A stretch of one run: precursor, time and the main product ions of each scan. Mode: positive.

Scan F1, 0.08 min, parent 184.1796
mz:59.061 h:13; mz:78.035 h:4; mz:82.995 h:53; mz:84.042 h:3; mz:84.079 h:49; mz:85.080 h:3; mz:88.107 h:4; mz:99.088 h:11; mz:100.033 h:3; mz:101.003 h:15; mz:101.007 h:10; mz:101.068 h:11; mz:101.103 h:100; mz:101.944 h:12; mz:110.997 h:3; mz:114.085 h:5; mz:124.021 h:34; mz:125.103 h:3; mz:142.044 h:4; mz:142.100 h:5; mz:142.134 h:5; mz:142.976 h:4; mz:143.051 h:32; mz:143.114 h:5; mz:167.088 h:4

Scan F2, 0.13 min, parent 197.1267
mz:55.048 h:3; mz:58.064 h:3; mz:80.945 h:3; mz:96.044 h:4; mz:101.101 h:4; mz:109.060 h:4; mz:110.020 h:3; mz:112.045 h:7; mz:113.030 h:100; mz:113.061 h:7; mz:113.951 h:4; mz:114.951 h:6; mz:137.064 h:3; mz:137.898 h:13; mz:141.089 h:12; mz:152.922 h:27; mz:154.087 h:5; mz:154.903 h:5; mz:154.968 h:3; mz:155.043 h:5; mz:155.075 h:70; mz:155.090 h:11; mz:155.109 h:8; mz:155.976 h:8; mz:169.887 h:13; mz:179.106 h:14

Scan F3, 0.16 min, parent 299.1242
mz:57.072 h:7; mz:88.114 h:10; mz:96.947 h:12; mz:96.953 h:8; mz:102.129 h:6; mz:130.938 h:100; mz:152.919 h:15; mz:153.017 h:15; mz:180.978 h:19; mz:186.999 h:91; mz:187.022 h:5; mz:194.929 h:9; mz:196.915 h:7; mz:197.922 h:5; mz:198.113 h:6; mz:210.861 h:7; mz:236.936 h:5; mz:238.921 h:5; mz:238.949 h:5; mz:238.988 h:7; mz:239.039 h:7; mz:240.927 h:7; mz:243.064 h:39; mz:280.923 h:11; mz:281.162 h:14; mz:281.194 h:6; mz:282.178 h:18; mz:299.125 h:95

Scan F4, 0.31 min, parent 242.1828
mz:75.053 h:7; mz:84.078 h:14; mz:85.037 h:6; mz:88.108 h:11; mz:98.971 h:30; mz:99.974 h:7; mz:117.095 h:8; mz:127.080 h:19; mz:131.076 h:5; mz:139.999 h:10; mz:140.079 h:7; mz:140.999 h:10; mz:141.035 h:5; mz:141.060 h:8; mz:141.096 h:6; mz:155.076 h:6; mz:157.086 h:14; mz:158.084 h:8; mz:159.105 h:7; mz:159.141 h:100; mz:169.078 h:6; mz:180.971 h:9; mz:181.973 h:22; mz:182.116 h:9; mz:199.135 h:10; mz:200.092 h:14; mz:200.132 h:40; mz:225.114 h:28

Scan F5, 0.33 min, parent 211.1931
mz:88.110 h:100; mz:102.125 h:2; mz:105.030 h:2; mz:127.047 h:5; mz:149.054 h:4; mz:151.077 h:3; mz:165.036 h:2; mz:165.062 h:3; mz:165.078 h:3; mz:169.091 h:4; mz:193.060 h:3; mz:193.079 h:3

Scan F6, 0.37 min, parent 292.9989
mz:112.896 h:100; mz:136.940 h:13; mz:292.998 h:11

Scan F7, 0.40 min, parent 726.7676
mz:112.895 h:14; mz:136.940 h:23; mz:218.940 h:14; mz:234.917 h:31; mz:268.829 h:17; mz:276.902 h:11; mz:284.973 h:13; mz:292.876 h:71; mz:300.945 h:40; mz:308.855 h:15; mz:316.918 h:25; mz:332.897 h:23; mz:334.889 h:20; mz:366.978 h:13; mz:382.947 h:12; mz:432.842 h:13; mz:448.811 h:35; mz:448.931 h:11; mz:464.787 h:15; mz:464.949 h:29; mz:480.922 h:19; mz:530.829 h:28; mz:546.789 h:34; mz:546.958 h:19; mz:562.931 h:43; mz:628.808 h:58; mz:628.964 h:11; mz:726.768 h:100

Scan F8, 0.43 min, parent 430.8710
mz:136.940 h:80; mz:168.947 h:2; mz:234.917 h:94; mz:332.892 h:100; mz:371.009 h:5; mz:430.868 h:22

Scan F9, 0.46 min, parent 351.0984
mz:104.993 h:3; mz:112.893 h:1; mz:125.106 h:1; mz:127.090 h:2; mz:136.943 h:4; mz:187.003 h:6; mz:252.912 h:4; mz:252.931 h:1; mz:253.141 h:6; mz:268.057 h:1; mz:268.823 h:2; mz:268.993 h:4; mz:269.012 h:5; mz:269.074 h:6; mz:269.098 h:4; mz:269.129 h:10; mz:269.173 h:3; mz:283.049 h:6; mz:288.914 h:3; mz:291.043 h:7; mz:291.084 h:8; mz:307.086 h:2; mz:317.053 h:1; mz:333.185 h:4; mz:351.101 h:100

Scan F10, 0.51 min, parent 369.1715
mz:93.053 h:2; mz:105.070 h:10; mz:112.896 h:3; mz:123.063 h:2; mz:153.072 h:3; mz:184.038 h:2; mz:185.041 h:3; mz:197.131 h:2; mz:235.009 h:3; mz:236.034 h:2; mz:237.043 h:2; mz:239.098 h:2; mz:271.047 h:2; mz:271.107 h:3; mz:279.008 h:5; mz:281.008 h:2; mz:287.049 h:2; mz:287.098 h:5; mz:287.164 h:2; mz:309.097 h:3; mz:309.129 h:7; mz:310.181 h:2; mz:321.974 h:1; mz:323.004 h:2; mz:325.004 h:2; mz:327.085 h:1; mz:351.256 h:2; mz:369.168 h:100

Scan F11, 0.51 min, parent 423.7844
mz:119.080 h:5; mz:221.163 h:20; mz:266.147 h:11; mz:326.215 h:100; mz:346.009 h:12; mz:346.026 h:8; mz:347.010 h:17; mz:347.030 h:12; mz:364.129 h:30; mz:371.261 h:13; mz:389.275 h:9

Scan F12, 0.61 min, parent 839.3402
mz:425.136 h:28; mz:453.167 h:100; mz:839.336 h:16

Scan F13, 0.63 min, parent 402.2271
mz:88.114 h:100; mz:265.106 h:2; mz:367.112 h:3; mz:402.225 h:47

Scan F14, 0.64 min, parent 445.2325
mz:59.063 h:20; mz:109.101 h:1; mz:133.099 h:1; mz:143.085 h:1; mz:145.103 h:1; mz:147.119 h:1; mz:157.101 h:3; mz:159.113 h:1; mz:171.120 h:1; mz:175.110 h:1; mz:183.114 h:1; mz:194.118 h:1; mz:197.131 h:1; mz:211.153 h:1; mz:224.115 h:1; mz:253.195 h:8; mz:271.206 h:18; mz:283.248 h:1; mz:325.027 h:1; mz:363.165 h:2; mz:385.113 h:1; mz:399.288 h:1; mz:427.276 h:1; mz:427.304 h:2; mz:445.231 h:100

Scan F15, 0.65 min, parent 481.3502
mz:113.064 h:8; mz:121.004 h:4; mz:155.149 h:9; mz:171.115 h:5; mz:222.150 h:11; mz:257.158 h:12; mz:287.149 h:9; mz:296.203 h:9; mz:314.222 h:6; mz:315.228 h:6; mz:347.251 h:31; mz:350.246 h:17; mz:394.253 h:4; mz:400.356 h:7; mz:403.315 h:18; mz:404.325 h:15; mz:410.298 h:7; mz:421.221 h:75; mz:428.320 h:26; mz:428.344 h:11; mz:445.312 h:15; mz:446.333 h:80; mz:463.342 h:20; mz:463.363 h:8; mz:464.328 h:22; mz:464.352 h:47; mz:479.728 h:12; mz:481.353 h:100

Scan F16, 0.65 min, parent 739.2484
mz:353.078 h:5; mz:425.135 h:100; mz:453.167 h:31; mz:454.169 h:33; mz:739.242 h:7

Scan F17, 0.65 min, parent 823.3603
mz:409.159 h:25; mz:409.212 h:3; mz:437.193 h:100; mz:453.171 h:15; mz:763.123 h:3; mz:823.368 h:29

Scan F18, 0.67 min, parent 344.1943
mz:59.064 h:16; mz:77.040 h:2; mz:85.029 h:14; mz:88.117 h:5; mz:98.986 h:15; mz:133.098 h:3; mz:152.062 h:3; mz:153.075 h:3; mz:171.093 h:2; mz:174.992 h:13; mz:183.169 h:4; mz:201.058 h:5; mz:215.024 h:6; mz:217.158 h:2; mz:233.036 h:3; mz:251.000 h:20; mz:263.228 h:3; mz:285.182 h:3; mz:285.207 h:8; mz:286.143 h:15; mz:291.234 h:6; mz:309.203 h:2; mz:309.240 h:10; mz:327.009 h:37; mz:327.078 h:100; mz:327.246 h:3; mz:344.196 h:20

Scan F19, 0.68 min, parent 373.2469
mz:59.064 h:48; mz:88.113 h:97; mz:115.057 h:2; mz:135.046 h:6; mz:143.041 h:3; mz:171.045 h:3; mz:173.060 h:3; mz:201.053 h:23; mz:271.942 h:3; mz:286.144 h:100; mz:291.062 h:4; mz:356.107 h:3; mz:356.119 h:3; mz:373.248 h:87

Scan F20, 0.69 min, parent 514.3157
mz:83.087 h:1; mz:100.114 h:15; mz:119.086 h:7; mz:135.081 h:2; mz:207.064 h:1; mz:281.134 h:1; mz:303.121 h:1; mz:415.210 h:12; mz:454.165 h:1; mz:512.688 h:1; mz:514.316 h:100

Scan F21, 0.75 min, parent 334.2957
mz:88.075 h:1; mz:88.114 h:1; mz:132.105 h:2; mz:149.060 h:3; mz:150.064 h:3; mz:151.068 h:2; mz:162.109 h:1; mz:166.102 h:1; mz:207.173 h:1; mz:210.223 h:1; mz:214.075 h:1; mz:225.064 h:1; mz:225.147 h:1; mz:235.176 h:1; mz:242.248 h:15; mz:251.052 h:1; mz:251.185 h:1; mz:281.174 h:1; mz:281.252 h:1; mz:285.179 h:1; mz:286.272 h:7; mz:293.206 h:1; mz:298.264 h:1; mz:299.216 h:1; mz:316.274 h:2; mz:317.129 h:1; mz:317.200 h:2; mz:334.295 h:100

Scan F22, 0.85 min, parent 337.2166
mz:57.076 h:7; mz:59.062 h:27; mz:84.082 h:28; mz:93.075 h:18; mz:142.085 h:17; mz:152.045 h:23; mz:153.101 h:29; mz:157.021 h:6; mz:161.098 h:60; mz:165.057 h:6; mz:194.089 h:13; mz:199.146 h:13; mz:201.055 h:13; mz:203.100 h:20; mz:216.946 h:28; mz:221.118 h:25; mz:221.157 h:35; mz:236.141 h:62; mz:254.151 h:100; mz:277.141 h:24; mz:277.204 h:24; mz:279.093 h:90; mz:319.226 h:34

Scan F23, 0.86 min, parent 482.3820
mz:159.119 h:3; mz:277.213 h:3; mz:279.233 h:12; mz:283.171 h:4; mz:285.218 h:3; mz:287.197 h:3; mz:291.229 h:3; mz:295.233 h:3; mz:301.215 h:3; mz:305.245 h:5; mz:313.254 h:4; mz:315.234 h:9; mz:317.253 h:5; mz:331.263 h:6; mz:345.279 h:5; mz:351.256 h:4; mz:383.333 h:7; mz:387.327 h:14; mz:393.317 h:7; mz:401.342 h:22; mz:405.340 h:4; mz:411.326 h:40; mz:419.354 h:11; mz:429.339 h:84; mz:437.375 h:4; mz:447.349 h:100; mz:465.357 h:93; mz:482.381 h:68

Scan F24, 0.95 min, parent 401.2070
mz:59.064 h:50; mz:88.083 h:3; mz:88.113 h:100; mz:89.116 h:28; mz:239.119 h:2; mz:296.952 h:3; mz:341.087 h:11; mz:365.282 h:3; mz:401.211 h:76

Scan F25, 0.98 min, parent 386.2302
mz:74.098 h:100; mz:88.115 h:20; mz:105.069 h:2; mz:147.117 h:7; mz:165.097 h:3; mz:215.142 h:6; mz:265.138 h:13; mz:266.149 h:3; mz:326.205 h:11; mz:333.275 h:11; mz:333.289 h:20; mz:341.080 h:15; mz:351.298 h:33; mz:369.114 h:11; mz:369.138 h:11; mz:369.258 h:11; mz:369.305 h:8

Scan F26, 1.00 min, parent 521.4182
mz:95.087 h:1; mz:189.160 h:4; mz:256.301 h:4; mz:329.282 h:14; mz:347.295 h:13; mz:351.207 h:1; mz:461.189 h:1; mz:503.318 h:6; mz:503.427 h:6; mz:521.416 h:100

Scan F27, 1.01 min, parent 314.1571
mz:65.039 h:2; mz:91.055 h:83; mz:92.058 h:47; mz:121.031 h:4; mz:122.028 h:4; mz:149.023 h:100; mz:150.027 h:76; mz:205.085 h:19; mz:206.088 h:23; mz:239.068 h:5; mz:240.072 h:7; mz:279.227 h:5; mz:297.199 h:3; mz:297.242 h:7

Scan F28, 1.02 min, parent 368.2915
mz:60.086 h:4; mz:88.112 h:4; mz:89.116 h:2; mz:98.987 h:4; mz:101.060 h:4; mz:102.129 h:100; mz:164.958 h:3; mz:274.281 h:3; mz:278.008 h:14; mz:333.191 h:2; mz:333.280 h:5; mz:333.296 h:3; mz:350.286 h:6; mz:350.308 h:6; mz:351.164 h:3; mz:351.294 h:3; mz:368.290 h:25

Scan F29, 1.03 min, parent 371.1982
mz:59.063 h:100; mz:129.059 h:10; mz:131.087 h:5; mz:163.028 h:4; mz:268.266 h:25; mz:268.290 h:7; mz:289.152 h:8; mz:311.103 h:3; mz:353.200 h:6; mz:353.250 h:11; mz:353.996 h:6; mz:371.201 h:85

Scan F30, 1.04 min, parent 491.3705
mz:147.987 h:1; mz:371.213 h:1; mz:387.144 h:4; mz:431.242 h:11; mz:431.260 h:4; mz:432.202 h:1; mz:432.219 h:4; mz:437.332 h:14; mz:438.328 h:4; mz:455.360 h:9; mz:473.304 h:1; mz:473.339 h:3; mz:473.368 h:28; mz:491.365 h:100

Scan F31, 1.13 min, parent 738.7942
mz:256.300 h:100; mz:257.302 h:48; mz:738.795 h:52

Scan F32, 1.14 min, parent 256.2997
mz:57.074 h:5; mz:58.068 h:2; mz:60.084 h:10; mz:71.088 h:3; mz:85.103 h:1; mz:256.300 h:100

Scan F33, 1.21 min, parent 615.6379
mz:256.299 h:100; mz:270.315 h:4; mz:557.155 h:3; mz:615.637 h:41

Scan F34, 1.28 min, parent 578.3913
mz:184.074 h:13; mz:502.331 h:7; mz:520.339 h:100; mz:578.391 h:14

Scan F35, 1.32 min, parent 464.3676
mz:84.084 h:7; mz:161.136 h:7; mz:175.152 h:7; mz:184.112 h:5; mz:187.150 h:9; mz:199.145 h:11; mz:217.194 h:6; mz:223.163 h:8; mz:323.245 h:9; mz:341.242 h:7; mz:341.286 h:7; mz:343.003 h:24; mz:345.278 h:6; mz:369.315 h:8; mz:381.194 h:16; mz:381.215 h:10; mz:383.321 h:18; mz:383.336 h:20; mz:387.334 h:24; mz:393.313 h:10; mz:401.340 h:61; mz:411.328 h:62; mz:429.095 h:8; mz:429.337 h:100; mz:446.327 h:13; mz:447.139 h:9; mz:447.282 h:9; mz:447.346 h:84

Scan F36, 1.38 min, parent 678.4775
mz:89.061 h:1; mz:133.085 h:2; mz:175.093 h:1; mz:177.114 h:2; mz:184.070 h:1; mz:247.203 h:2; mz:291.230 h:4; mz:335.256 h:1; mz:535.312 h:1; mz:539.299 h:1; mz:559.170 h:1; mz:616.163 h:1; mz:616.239 h:1; mz:617.177 h:4; mz:617.408 h:1; mz:618.182 h:30; mz:618.303 h:2; mz:661.451 h:16; mz:678.475 h:100

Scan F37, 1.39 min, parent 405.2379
mz:111.009 h:15; mz:129.018 h:65; mz:130.023 h:23; mz:131.022 h:32; mz:139.003 h:35; mz:140.005 h:18; mz:141.009 h:21; mz:157.014 h:27; mz:158.017 h:13; mz:159.019 h:13; mz:185.082 h:55; mz:186.085 h:41; mz:187.086 h:52; mz:213.079 h:11; mz:214.082 h:10; mz:215.083 h:11; mz:217.035 h:10; mz:218.037 h:9; mz:219.041 h:16; mz:259.155 h:16; mz:260.159 h:18; mz:261.158 h:32; mz:274.102 h:18; mz:275.104 h:25; mz:330.168 h:16; mz:331.167 h:70; mz:363.230 h:27; mz:405.242 h:100

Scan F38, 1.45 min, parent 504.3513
mz:60.084 h:2; mz:100.114 h:3; mz:101.110 h:4; mz:102.129 h:93; mz:363.290 h:13; mz:403.231 h:4; mz:445.281 h:3; mz:486.293 h:2; mz:487.356 h:3; mz:504.352 h:100

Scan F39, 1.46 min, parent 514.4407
mz:100.111 h:2; mz:111.094 h:2; mz:207.061 h:4; mz:263.243 h:2; mz:291.232 h:7; mz:303.118 h:4; mz:303.228 h:2; mz:309.239 h:4; mz:317.243 h:2; mz:327.271 h:3; mz:349.343 h:3; mz:367.353 h:4; mz:367.363 h:4; mz:397.352 h:7; mz:405.379 h:2; mz:415.356 h:34; mz:415.394 h:2; mz:433.370 h:47; mz:443.390 h:10; mz:451.381 h:9; mz:461.356 h:2; mz:461.402 h:11; mz:469.389 h:100; mz:479.359 h:3; mz:479.404 h:7; mz:497.398 h:8; mz:497.419 h:3; mz:514.446 h:93

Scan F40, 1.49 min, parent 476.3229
mz:74.098 h:41; mz:177.124 h:2; mz:217.036 h:1; mz:231.131 h:2; mz:251.041 h:1; mz:292.151 h:2; mz:310.147 h:1; mz:313.272 h:1; mz:351.213 h:1; mz:393.233 h:4; mz:416.323 h:1; mz:433.234 h:1; mz:440.324 h:2; mz:441.328 h:2; mz:458.356 h:2; mz:459.274 h:6; mz:459.293 h:3; mz:459.346 h:2; mz:459.386 h:1; mz:476.318 h:100

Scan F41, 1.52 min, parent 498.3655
mz:86.098 h:5; mz:104.108 h:24; mz:105.111 h:9; mz:125.000 h:6; mz:184.074 h:100; mz:185.077 h:50; mz:186.078 h:41; mz:315.278 h:6; mz:421.259 h:5; mz:480.335 h:62; mz:496.758 h:4

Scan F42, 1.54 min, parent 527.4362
mz:59.063 h:15; mz:104.111 h:8; mz:104.120 h:3; mz:125.101 h:5; mz:184.074 h:32; mz:299.109 h:4; mz:312.123 h:2; mz:328.189 h:4; mz:386.284 h:13; mz:483.181 h:7; mz:484.239 h:25; mz:484.263 h:8; mz:492.312 h:21; mz:492.359 h:5; mz:494.312 h:10; mz:510.321 h:36; mz:510.414 h:17; mz:518.311 h:12; mz:519.319 h:2; mz:527.433 h:100

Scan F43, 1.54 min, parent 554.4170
mz:104.108 h:3; mz:184.074 h:14; mz:478.328 h:8; mz:496.339 h:100

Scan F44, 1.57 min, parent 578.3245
mz:86.099 h:1; mz:104.107 h:7; mz:146.969 h:1; mz:184.071 h:2; mz:221.005 h:2; mz:266.067 h:3; mz:313.276 h:1; mz:403.212 h:1; mz:415.205 h:1; mz:419.235 h:1; mz:459.242 h:5; mz:459.268 h:1; mz:462.284 h:9; mz:475.207 h:1; mz:478.329 h:3; mz:502.326 h:1; mz:518.314 h:13; mz:519.279 h:2; mz:520.338 h:20; mz:526.301 h:3; mz:526.327 h:1; mz:526.808 h:1; mz:545.275 h:1; mz:560.320 h:1; mz:560.375 h:1; mz:561.295 h:1; mz:561.438 h:1; mz:578.329 h:100

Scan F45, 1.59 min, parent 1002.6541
mz:104.107 h:1; mz:184.075 h:1; mz:459.241 h:1; mz:478.332 h:1; mz:496.339 h:7; mz:510.351 h:1; mz:518.320 h:5; mz:519.326 h:1; mz:534.296 h:4; mz:754.991 h:1; mz:991.661 h:20; mz:992.678 h:2; mz:999.936 h:1; mz:1002.653 h:100

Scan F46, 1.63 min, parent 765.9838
mz:104.107 h:2; mz:459.249 h:26; mz:518.320 h:100; mz:519.324 h:4; mz:765.983 h:22

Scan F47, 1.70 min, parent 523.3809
mz:86.098 h:4; mz:104.108 h:21; mz:105.111 h:6; mz:125.000 h:6; mz:184.073 h:100; mz:185.076 h:30; mz:258.110 h:2; mz:340.292 h:6; mz:446.274 h:3; mz:505.347 h:54; mz:521.691 h:4

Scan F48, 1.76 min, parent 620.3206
mz:104.109 h:4; mz:162.948 h:1; mz:184.073 h:14; mz:236.981 h:1; mz:321.207 h:2; mz:441.210 h:1; mz:445.204 h:3; mz:457.197 h:4; mz:501.230 h:3; mz:504.273 h:7; mz:560.302 h:13; mz:585.453 h:1; mz:620.322 h:100

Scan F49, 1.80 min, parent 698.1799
mz:184.074 h:3; mz:498.147 h:2; mz:521.139 h:14; mz:594.164 h:20; mz:638.157 h:100; mz:656.168 h:6; mz:698.177 h:52

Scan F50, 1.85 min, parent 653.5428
mz:59.064 h:8; mz:184.073 h:6; mz:259.175 h:2; mz:325.210 h:2; mz:355.219 h:2; mz:373.177 h:1; mz:473.263 h:5; mz:510.351 h:5; mz:511.365 h:2; mz:515.390 h:16; mz:522.350 h:2; mz:532.322 h:2; mz:532.346 h:7; mz:533.339 h:3; mz:548.318 h:1; mz:549.293 h:3; mz:590.426 h:1; mz:593.335 h:7; mz:593.436 h:2; mz:594.335 h:1; mz:595.376 h:4; mz:618.446 h:2; mz:618.476 h:3; mz:619.308 h:1; mz:635.360 h:2; mz:635.392 h:2; mz:636.450 h:2; mz:653.548 h:100

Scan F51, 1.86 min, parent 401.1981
mz:59.062 h:1; mz:88.114 h:4; mz:101.094 h:1; mz:303.212 h:2; mz:341.096 h:4; mz:341.188 h:20; mz:342.172 h:3; mz:343.170 h:2; mz:401.199 h:100

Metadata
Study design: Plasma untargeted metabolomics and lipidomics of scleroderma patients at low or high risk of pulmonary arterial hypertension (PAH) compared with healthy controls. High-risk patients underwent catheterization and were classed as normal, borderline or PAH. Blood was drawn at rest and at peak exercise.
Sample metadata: method: reversed-phase LC-MS, positive mode, QTOF; run type: pooled QC
Project: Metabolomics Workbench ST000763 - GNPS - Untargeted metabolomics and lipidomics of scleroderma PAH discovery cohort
